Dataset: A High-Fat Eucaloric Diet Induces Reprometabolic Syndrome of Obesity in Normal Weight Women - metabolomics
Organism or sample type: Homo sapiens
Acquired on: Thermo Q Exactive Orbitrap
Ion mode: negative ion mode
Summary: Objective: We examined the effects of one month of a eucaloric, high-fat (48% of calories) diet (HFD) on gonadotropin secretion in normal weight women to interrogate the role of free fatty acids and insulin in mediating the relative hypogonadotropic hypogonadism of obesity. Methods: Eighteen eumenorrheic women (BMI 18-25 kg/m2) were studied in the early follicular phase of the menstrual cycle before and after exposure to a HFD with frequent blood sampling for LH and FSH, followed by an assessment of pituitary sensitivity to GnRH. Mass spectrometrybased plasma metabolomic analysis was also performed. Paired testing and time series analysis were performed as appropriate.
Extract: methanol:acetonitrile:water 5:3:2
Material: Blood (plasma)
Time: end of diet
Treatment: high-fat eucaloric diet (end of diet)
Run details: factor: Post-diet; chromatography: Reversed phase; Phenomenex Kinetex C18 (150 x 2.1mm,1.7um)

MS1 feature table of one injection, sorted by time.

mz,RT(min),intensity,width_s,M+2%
580.931,1.51,2.2e4,2,-
682.938,1.51,1.9e4,4,-
396.972,1.51,1.8e4,4,-
128.003,1.53,3.9e5,10,-
305.023,1.53,3.1e5,7,-
618.888,1.53,1.6e5,8,-
455.014,1.53,1.3e5,7,-
415.929,1.53,3.7e4,6,-
182.977,1.53,3.5e4,13,-
620.979,1.53,3.1e4,5,-
688.966,1.53,2.9e4,5,-
375.973,1.53,2.5e4,5,-
345.015,1.53,2.4e4,5,-
97.003,1.53,1.9e4,3,-
496.929,1.53,3.7e5,7,-
428.941,1.53,3.6e5,7,-
564.916,1.53,2.8e5,7,-
510.944,1.53,2.7e5,6,8
442.957,1.53,2.5e5,5,-
578.932,1.53,2.3e5,5,-
306.982,1.53,1.9e5,6,-
524.960,1.53,1.7e5,5,-
632.904,1.53,1.6e5,6,-
592.947,1.53,1.5e5,5,-
646.920,1.53,1.4e5,6,15
456.973,1.53,1.2e5,5,-
388.985,1.53,1.2e5,5,-
112.989,1.53,9.8e4,11,-
700.892,1.53,9.6e4,6,-
126.996,1.53,8.4e4,9,-
606.963,1.53,7.1e4,6,-
538.976,1.53,7.0e4,5,-
714.907,1.53,6.7e4,6,-
470.988,1.53,5.0e4,5,-
728.923,1.53,5.0e4,6,-
676.909,1.53,4.2e4,4,-
602.893,1.53,4.0e4,6,-
361.957,1.53,3.8e4,7,-
498.926,1.53,3.3e4,7,-
738.867,1.53,3.0e4,4,-
67.986,1.53,2.8e4,11,-
552.991,1.53,2.7e4,4,-
796.910,1.53,2.6e4,5,-
836.866,1.53,2.3e4,6,-
127.008,1.53,2.2e4,3,-
548.922,1.53,2.1e4,5,-
126.961,1.53,1.8e4,7,-
110.043,1.53,1.8e4,2,-
686.876,1.54,9.5e4,9,-
622.937,1.54,3.0e4,4,-
756.822,1.54,1.8e4,4,-
550.900,1.54,2.7e5,8,11
660.935,1.54,9.8e4,6,-
730.882,1.54,4.1e4,5,-
362.951,1.54,3.8e4,6,-
112.997,1.54,3.2e4,9,-
744.897,1.54,2.9e4,4,-
566.916,1.54,2.7e4,8,-
690.925,1.54,2.4e4,3,-
346.974,1.54,2.1e4,5,-
293.970,1.54,2.0e4,5,-
678.867,1.54,1.8e4,3,-
94.028,1.54,1.5e4,3,-
374.969,1.55,2.4e5,6,-
604.872,1.55,1.2e5,10,-
648.878,1.55,9.5e4,5,-
594.906,1.55,7.6e4,5,-
662.894,1.55,6.1e4,4,-
520.890,1.55,5.6e4,8,-
716.866,1.55,5.4e4,5,-
674.950,1.55,4.8e4,5,-
540.934,1.55,4.6e4,5,-
497.932,1.55,3.8e4,5,-
770.838,1.55,3.7e4,5,-
534.906,1.55,3.6e4,7,-
740.823,1.55,3.4e4,4,-
784.854,1.55,3.4e4,4,-
798.869,1.55,3.2e4,3,-
670.878,1.55,2.8e4,5,-
430.938,1.55,2.8e4,7,-
443.960,1.55,2.7e4,5,-
444.955,1.55,2.3e4,4,-
876.800,1.55,2.2e4,2,-
466.919,1.55,1.9e4,4,-
580.890,1.56,1.1e5,6,-
458.931,1.56,6.6e4,5,-
320.997,1.56,5.4e4,6,-
608.922,1.56,5.4e4,4,-
656.863,1.56,4.9e4,9,-
332.959,1.56,3.8e4,7,-
376.967,1.56,2.4e4,3,-
610.880,1.56,2.4e4,3,-
582.889,1.56,2.3e4,3,-
636.861,1.56,1.9e4,4,-
292.966,1.56,3.0e5,6,-
512.902,1.56,1.3e5,5,-
526.918,1.56,8.8e4,5,-
416.922,1.56,4.0e4,7,-
472.946,1.56,3.9e4,5,-
403.000,1.56,3.3e4,5,-
294.964,1.56,3.1e4,5,-
404.959,1.56,2.1e4,4,-
348.935,1.57,4.3e4,7,-
732.840,1.57,3.1e4,5,-
786.811,1.57,2.5e4,3,-
158.989,1.57,2.0e4,6,-
536.885,1.58,2.1e5,8,-
114.989,1.58,2.1e5,14,-
634.862,1.58,1.2e5,5,-
376.928,1.58,1.1e5,5,-
702.851,1.58,7.0e4,5,-
726.811,1.58,6.2e4,3,-
390.944,1.58,5.8e4,5,-
824.785,1.58,3.4e4,2,-
452.903,1.58,3.3e4,7,-
862.786,1.58,2.4e4,3,-
446.913,1.58,2.4e4,3,-
800.827,1.58,2.4e4,3,-
508.890,1.58,2.2e4,2,-
180.964,1.58,1.7e4,2,-
484.871,1.59,3.3e5,3,17
156.990,1.59,3.3e5,5,-
362.912,1.59,2.7e5,3,-
552.859,1.59,2.6e5,2,-
430.899,1.59,2.5e5,4,-
498.887,1.59,2.1e5,4,23
210.962,1.59,1.7e5,5,-
566.874,1.59,1.5e5,5,-
620.846,1.59,1.4e5,3,-
590.836,1.59,1.2e5,2,-
444.915,1.59,1.1e5,5,-
582.848,1.59,1.1e5,2,-
514.861,1.59,1.1e5,3,-
506.874,1.59,1.0e5,4,-
318.943,1.59,1.0e5,4,-
440.902,1.59,1.0e5,3,-
636.821,1.59,9.3e4,3,-
574.862,1.59,9.2e4,12,-
181.976,1.59,8.9e4,13,-
386.930,1.59,8.0e4,4,-
224.978,1.59,7.0e4,6,-
658.824,1.59,7.0e4,3,-
650.836,1.59,6.6e4,3,-
308.940,1.59,6.6e4,4,-
704.809,1.59,5.8e4,3,-
688.836,1.59,5.4e4,4,-
742.784,1.59,5.3e4,2,-
718.824,1.59,5.3e4,4,-
528.877,1.59,5.0e4,2,-
666.810,1.59,4.7e4,2,-
554.857,1.59,4.6e4,2,-
596.864,1.59,4.5e4,4,-
454.917,1.59,4.3e4,6,-
604.851,1.59,4.1e4,3,-
432.896,1.59,4.1e4,3,-
810.772,1.59,3.9e4,2,-
826.746,1.59,3.9e4,2,-
734.797,1.59,3.8e4,2,-
794.799,1.59,3.5e4,4,-
460.890,1.59,3.4e4,3,-
672.837,1.59,3.2e4,3,-
664.852,1.59,3.2e4,4,-
568.872,1.59,3.2e4,5,-
316.928,1.59,3.0e4,5,-
688.809,1.59,3.0e4,2,-
516.858,1.59,2.9e4,3,-
622.845,1.59,2.9e4,4,-
281.073,1.59,2.7e4,14,-
238.994,1.59,2.7e4,5,-
322.956,1.59,2.6e4,4,-
182.967,1.59,2.4e4,5,-
542.892,1.59,2.3e4,4,-
392.902,1.59,2.3e4,2,-
680.825,1.59,2.2e4,2,-
514.901,1.59,2.2e4,3,-
630.829,1.59,2.0e4,2,-
166.011,1.59,2.0e4,6,-
378.926,1.59,1.7e4,4,-
474.904,1.59,1.6e4,2,-
416.884,1.59,3.7e5,3,16
372.915,1.59,1.8e5,3,-
294.924,1.59,1.5e5,4,-
568.833,1.59,1.5e5,3,-
522.848,1.59,1.3e5,3,-
438.887,1.59,1.1e5,3,-
213.085,1.59,9.1e4,13,-
370.899,1.59,8.9e4,4,-
674.797,1.59,7.0e4,3,-
250.955,1.59,5.6e4,5,-
652.795,1.59,5.2e4,2,-
758.758,1.59,3.9e4,3,-
536.864,1.59,3.9e4,4,-
720.784,1.59,3.5e4,2,-
364.909,1.59,3.4e4,4,-
620.824,1.59,3.1e4,2,-
384.916,1.59,2.9e4,6,-
570.831,1.59,2.7e4,3,-
524.864,1.59,2.7e4,2,-
296.922,1.59,2.6e4,4,-
592.833,1.59,2.3e4,2,-
500.845,1.60,1.7e5,3,-
606.810,1.60,8.6e4,3,-
456.876,1.60,8.5e4,3,-
158.991,1.60,2.8e4,4,-
774.731,1.60,2.7e4,2,-
304.927,1.61,2.5e5,4,-
538.822,1.61,1.0e5,3,-
454.861,1.61,9.6e4,4,-
446.873,1.61,8.3e4,3,-
378.886,1.61,6.9e4,4,-
584.807,1.61,5.8e4,3,-
690.771,1.61,5.7e4,3,-
502.843,1.61,4.3e4,3,-
598.823,1.61,3.7e4,3,-
226.936,1.61,3.5e4,4,-
112.998,1.61,2.8e4,3,-
624.781,1.61,2.6e4,2,-
608.807,1.61,2.3e4,2,-
586.805,1.61,1.8e4,2,-
306.925,1.61,1.7e4,2,-
236.939,1.61,3.0e5,5,-
320.901,1.61,2.8e5,4,12
364.870,1.61,2.2e5,3,-
432.858,1.61,1.9e5,3,-
388.889,1.61,1.8e5,4,-
404.863,1.61,1.6e5,3,-
470.834,1.61,1.1e5,3,-
386.873,1.61,9.4e4,4,-
554.796,1.61,8.5e4,3,-
448.832,1.61,8.2e4,2,-
516.819,1.61,8.1e4,3,-
622.783,1.61,8.1e4,3,-
282.907,1.61,7.2e4,4,-
472.850,1.61,7.0e4,4,-
488.824,1.61,5.0e4,3,-
434.855,1.61,4.8e4,3,-
366.868,1.61,4.6e4,3,-
530.835,1.61,4.3e4,2,-
638.757,1.61,3.6e4,2,-
706.744,1.61,3.5e4,2,-
462.847,1.61,3.3e4,3,-
406.861,1.61,3.1e4,3,-
540.820,1.61,2.7e4,2,-
390.887,1.61,2.7e4,2,-
310.899,1.61,2.6e4,4,-
129.975,1.61,2.6e4,6,-
268.878,1.61,2.4e4,4,-
600.781,1.61,2.4e4,2,-
472.833,1.61,2.4e4,2,-
450.829,1.61,2.3e4,2,-
474.847,1.61,2.3e4,2,-
400.890,1.61,2.2e4,3,-
518.817,1.61,2.1e4,2,-
358.847,1.61,2.0e4,4,-
578.815,1.61,1.9e4,2,-
238.938,1.61,1.9e4,4,-
426.865,1.61,1.6e4,2,-
252.914,1.62,2.0e5,3,-
336.875,1.62,1.6e5,3,-
296.883,1.62,1.6e5,3,-
212.921,1.62,1.5e5,4,-
302.912,1.62,1.1e5,5,-
486.809,1.62,5.8e4,3,-
420.837,1.62,5.7e4,3,-
380.844,1.62,4.9e4,2,-
570.770,1.62,3.9e4,2,-
298.881,1.62,3.3e4,3,-
254.912,1.62,3.1e4,3,-
338.874,1.62,2.8e4,3,-
374.821,1.62,2.8e4,3,-
314.917,1.62,2.5e4,5,-
332.901,1.62,2.5e4,3,-
532.793,1.62,2.5e4,2,-
556.793,1.62,2.1e4,2,-
342.904,1.62,1.6e4,4,-
640.755,1.62,1.5e4,2,-
318.886,1.63,1.3e5,4,-
168.951,1.63,1.3e5,5,-
334.860,1.63,8.4e4,3,-
402.847,1.63,8.1e4,3,-
268.888,1.63,7.2e4,3,-
418.821,1.63,3.6e4,3,-
330.891,1.63,3.5e4,3,-
352.849,1.63,3.5e4,3,-
214.919,1.63,2.5e4,3,-
442.840,1.63,2.0e4,3,-
502.783,1.63,1.8e4,2,-
156.975,1.63,1.3e4,4,-
250.898,1.63,1.8e5,4,-
144.953,1.63,1.0e5,4,-
200.889,1.63,7.6e4,5,-
229.059,1.63,4.2e4,5,-
306.834,1.63,2.8e4,4,-
374.852,1.63,2.5e4,2,-
184.925,1.63,2.5e4,3,-
350.833,1.63,2.2e4,2,-
306.865,1.63,2.2e4,2,-
158.969,1.63,2.1e4,5,-
123.979,1.63,2.1e4,4,-
264.914,1.63,1.8e4,4,-
120.926,1.63,1.5e4,2,-
234.924,1.64,2.2e5,6,-
100.963,1.64,1.7e5,6,-
266.872,1.64,5.5e4,3,-
216.898,1.64,4.5e4,4,-
222.903,1.64,4.4e4,4,-
284.886,1.64,4.1e4,4,-
290.891,1.64,4.0e4,4,-
262.904,1.64,3.8e4,3,-
246.929,1.64,3.4e4,5,-
180.939,1.64,2.8e4,4,-
290.860,1.64,2.8e4,6,-
340.880,1.64,2.8e4,4,-
358.878,1.64,2.7e4,3,-
238.846,1.64,2.6e4,2,-
253.108,1.64,2.6e4,3,-
252.897,1.64,2.5e4,3,-
346.865,1.64,2.3e4,2,-
179.941,1.64,2.1e4,4,-
362.863,1.64,1.6e4,3,-
236.922,1.64,1.5e4,4,-
352.873,1.64,1.3e4,3,-
178.941,1.65,3.3e5,5,-
325.054,1.65,2.3e4,5,-
268.912,1.65,2.0e4,5,-
102.961,1.65,1.5e4,3,-
88.987,1.66,1.0e5,3,-
222.872,1.66,8.0e4,7,-
257.066,1.66,5.7e4,5,-
192.957,1.66,2.4e4,6,-
145.097,1.66,2.6e5,14,-
200.923,1.66,1.0e5,5,-
256.920,1.66,9.8e4,5,-
116.958,1.66,5.9e4,5,-
150.946,1.66,5.5e4,6,-
166.936,1.66,4.9e4,5,-
274.917,1.66,3.9e4,6,-
324.907,1.66,3.4e4,6,-
278.901,1.66,3.1e4,4,-
194.876,1.66,2.9e4,10,-
220.887,1.66,2.8e4,3,-
248.940,1.66,2.5e4,7,-
225.113,1.66,2.5e4,3,-
160.948,1.66,2.5e4,4,-
272.901,1.66,2.3e4,5,-
270.935,1.66,2.1e4,5,-
156.998,1.66,1.9e4,6,-
302.925,1.66,1.9e4,5,-
294.875,1.66,1.8e4,3,-
346.889,1.66,1.8e4,2,-
279.048,1.66,1.7e4,4,-
384.874,1.66,1.6e4,3,-
194.936,1.66,1.4e4,2,-
172.894,1.66,1.4e4,5,-
155.990,1.66,1.4e4,5,-
121.003,1.66,1.1e4,3,-
206.929,1.67,7.6e4,5,-
232.925,1.67,6.1e4,8,-
210.913,1.67,5.4e4,7,-
154.883,1.67,3.5e4,10,-
316.886,1.67,2.7e4,5,-
219.963,1.67,1.6e4,8,-
163.971,1.67,1.1e4,3,-
118.926,1.68,2.3e5,4,-
131.081,1.68,1.2e5,12,-
215.129,1.68,5.8e4,4,-
204.913,1.68,3.1e4,7,-
159.113,1.68,2.5e4,7,-
131.045,1.68,2.4e4,5,-
216.918,1.68,1.9e4,4,-
262.928,1.68,1.8e4,5,-
263.074,1.68,1.5e4,3,-
262.865,1.68,1.5e4,4,-
164.971,1.68,1.3e4,4,-
240.945,1.69,1.3e5,12,-
218.950,1.69,1.2e5,16,-
93.008,1.69,4.6e4,8,-
230.955,1.69,4.5e4,13,-
124.014,1.69,2.3e4,7,-
178.933,1.69,1.9e4,4,-
244.906,1.69,1.9e4,2,-
258.943,1.69,1.9e4,5,-
144.029,1.69,1.7e4,4,-
271.155,1.69,1.7e4,2,-
308.933,1.69,1.6e4,5,-
214.939,1.69,1.4e4,3,-
204.970,1.69,1.3e4,2,-
75.007,1.69,3.3e5,10,-
76.987,1.69,2.2e5,9,-
88.987,1.69,1.5e5,5,-
241.092,1.69,1.5e5,8,-
72.992,1.69,1.3e5,4,-
129.029,1.69,1.0e5,14,-
116.034,1.69,8.9e4,15,-
102.018,1.69,8.6e4,9,-
90.018,1.69,7.6e4,6,-
141.029,1.69,7.0e4,9,-
116.923,1.69,6.7e4,2,-
110.974,1.69,6.2e4,5,-
240.871,1.69,3.7e4,9,-
